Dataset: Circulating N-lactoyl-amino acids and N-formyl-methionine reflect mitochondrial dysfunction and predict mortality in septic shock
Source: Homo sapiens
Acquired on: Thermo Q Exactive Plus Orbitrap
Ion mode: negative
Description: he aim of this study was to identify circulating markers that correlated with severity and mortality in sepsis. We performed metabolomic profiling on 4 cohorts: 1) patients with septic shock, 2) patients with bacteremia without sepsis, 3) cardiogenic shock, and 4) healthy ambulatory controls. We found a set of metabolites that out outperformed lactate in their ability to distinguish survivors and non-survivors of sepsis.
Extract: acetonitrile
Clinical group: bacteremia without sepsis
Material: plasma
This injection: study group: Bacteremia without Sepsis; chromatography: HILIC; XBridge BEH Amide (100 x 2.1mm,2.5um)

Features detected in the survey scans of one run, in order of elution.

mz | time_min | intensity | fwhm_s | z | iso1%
297.243 | 1.45 | 7.2e5 | 7 | - | -
225.060 | 1.45 | 6.9e5 | 6 | - | -
269.212 | 1.45 | 4.2e5 | 5 | - | -
155.061 | 1.45 | 3.1e5 | 5 | - | -
132.868 | 1.45 | 2.6e5 | 7 | - | -
158.055 | 1.45 | 2.2e5 | 5 | - | -
225.070 | 1.45 | 2.0e5 | 8 | - | -
134.865 | 1.45 | 1.6e5 | 7 | - | -
159.058 | 1.45 | 1.1e5 | 5 | - | -
176.072 | 1.45 | 1.1e5 | 9 | - | -
166.051 | 1.45 | 8.0e4 | 5 | - | -
329.176 | 1.45 | 7.1e4 | 5 | - | -
113.061 | 1.45 | 6.8e4 | 8 | - | -
195.139 | 1.47 | 8.6e5 | 6 | 1 | 10
142.051 | 1.47 | 6.5e5 | 7 | - | -
410.043 | 1.47 | 2.2e5 | 6 | - | -
890.591 | 1.47 | 1.7e5 | 4 | 1 | 51
219.139 | 1.47 | 1.4e5 | 5 | - | -
267.197 | 1.47 | 1.1e5 | 6 | - | -
319.228 | 1.47 | 1.0e5 | 7 | - | -
345.244 | 1.47 | 6.4e4 | 5 | - | -
133.992 | 1.47 | 6.1e4 | 6 | - | -
892.607 | 1.49 | 5.4e5 | 6 | 1 | 44
421.223 | 1.49 | 4.6e5 | 6 | 1 | 33
852.613 | 1.49 | 2.5e5 | 5 | 1 | 57
593.479 | 1.49 | 2.4e5 | 8 | 1 | 55
193.135 | 1.49 | 2.3e5 | 6 | - | -
311.223 | 1.49 | 1.8e5 | 7 | - | -
847.560 | 1.49 | 1.7e5 | 4 | - | -
205.123 | 1.49 | 1.6e5 | 5 | - | -
826.595 | 1.49 | 1.4e5 | 6 | - | -
849.575 | 1.49 | 1.1e5 | 6 | - | -
159.118 | 1.49 | 1.0e5 | 6 | - | -
227.524 | 1.49 | 8.8e4 | 7 | - | -
196.025 | 1.49 | 8.2e4 | 7 | - | -
85.066 | 1.49 | 8.0e4 | 5 | - | -
183.987 | 1.49 | 6.5e4 | 6 | - | -
269.139 | 1.49 | 6.2e4 | 6 | - | -
236.105 | 1.51 | 8.9e5 | 6 | 1 | 15
260.023 | 1.51 | 7.7e5 | 8 | 1 | 13
221.155 | 1.51 | 7.2e5 | 7 | 1 | 14
838.561 | 1.51 | 3.8e5 | 7 | 1 | 54
823.561 | 1.51 | 3.5e5 | 6 | 1 | 44
283.109 | 1.51 | 3.3e5 | 8 | 1 | 19
309.171 | 1.51 | 3.3e5 | 7 | 1 | 19
772.529 | 1.51 | 3.1e5 | 3 | 1 | 49
192.981 | 1.51 | 3.0e5 | 8 | - | -
162.020 | 1.51 | 2.9e5 | 6 | - | -
220.147 | 1.51 | 2.9e5 | 6 | - | -
241.181 | 1.51 | 1.9e5 | 8 | - | -
211.046 | 1.51 | 1.9e5 | 6 | - | -
130.931 | 1.51 | 1.6e5 | 13 | - | -
851.594 | 1.51 | 1.6e5 | 7 | - | -
245.093 | 1.51 | 1.2e5 | 5 | - | -
595.495 | 1.51 | 1.0e5 | 7 | - | -
473.364 | 1.51 | 9.1e4 | 8 | - | -
592.467 | 1.51 | 9.0e4 | 7 | - | -
320.085 | 1.51 | 7.8e4 | 6 | - | -
426.298 | 1.51 | 7.6e4 | 5 | - | -
132.929 | 1.51 | 7.4e4 | 8 | - | -
195.033 | 1.51 | 6.3e4 | 8 | - | -
197.049 | 1.51 | 4.9e4 | 7 | - | -
180.067 | 1.51 | 4.4e4 | 6 | - | -
748.528 | 1.53 | 7.9e5 | 5 | 1 | 40
746.513 | 1.53 | 6.9e5 | 5 | 1 | 51
722.513 | 1.53 | 5.2e5 | 5 | 1 | 49
231.075 | 1.53 | 5.2e5 | 6 | - | -
216.063 | 1.53 | 5.1e5 | 7 | - | -
814.561 | 1.53 | 5.1e5 | 7 | 1 | 49
750.543 | 1.53 | 3.9e5 | 5 | 1 | 36
788.523 | 1.53 | 3.8e5 | 5 | 1 | 43
774.544 | 1.53 | 3.7e5 | 5 | 1 | 50
827.594 | 1.53 | 3.2e5 | 10 | - | -
127.028 | 1.53 | 2.9e5 | 6 | - | -
825.578 | 1.53 | 2.6e5 | 8 | - | -
90.734 | 1.53 | 2.4e5 | 6 | - | -
239.165 | 1.53 | 2.4e5 | 7 | - | -
173.072 | 1.53 | 2.1e5 | 9 | - | -
776.558 | 1.53 | 1.7e5 | 5 | - | -
830.591 | 1.53 | 1.3e5 | 8 | - | -
445.332 | 1.53 | 1.2e5 | 7 | - | -
171.054 | 1.53 | 1.2e5 | 6 | - | -
96.033 | 1.53 | 1.2e5 | 8 | - | -
90.845 | 1.53 | 1.1e5 | 6 | - | -
205.098 | 1.53 | 8.9e4 | 5 | - | -
93.624 | 1.53 | 7.2e4 | 5 | - | -
93.848 | 1.53 | 7.2e4 | 5 | - | -
171.065 | 1.53 | 6.3e4 | 9 | - | -
146.926 | 1.53 | 6.1e4 | 14 | - | -
90.732 | 1.53 | 5.2e4 | 7 | - | -
152.035 | 1.53 | 3.8e4 | 5 | - | -
799.561 | 1.55 | 7.1e5 | 8 | 1 | 44
385.169 | 1.55 | 3.7e5 | 7 | 1 | 20
143.071 | 1.55 | 3.6e5 | 5 | - | -
225.008 | 1.55 | 3.3e5 | 6 | - | -
155.071 | 1.55 | 3.1e5 | 8 | - | -
736.493 | 1.55 | 3.0e5 | 5 | - | -
284.223 | 1.55 | 2.5e5 | 5 | - | -
114.092 | 1.55 | 2.5e5 | 6 | - | -
171.012 | 1.55 | 2.4e5 | 7 | - | -
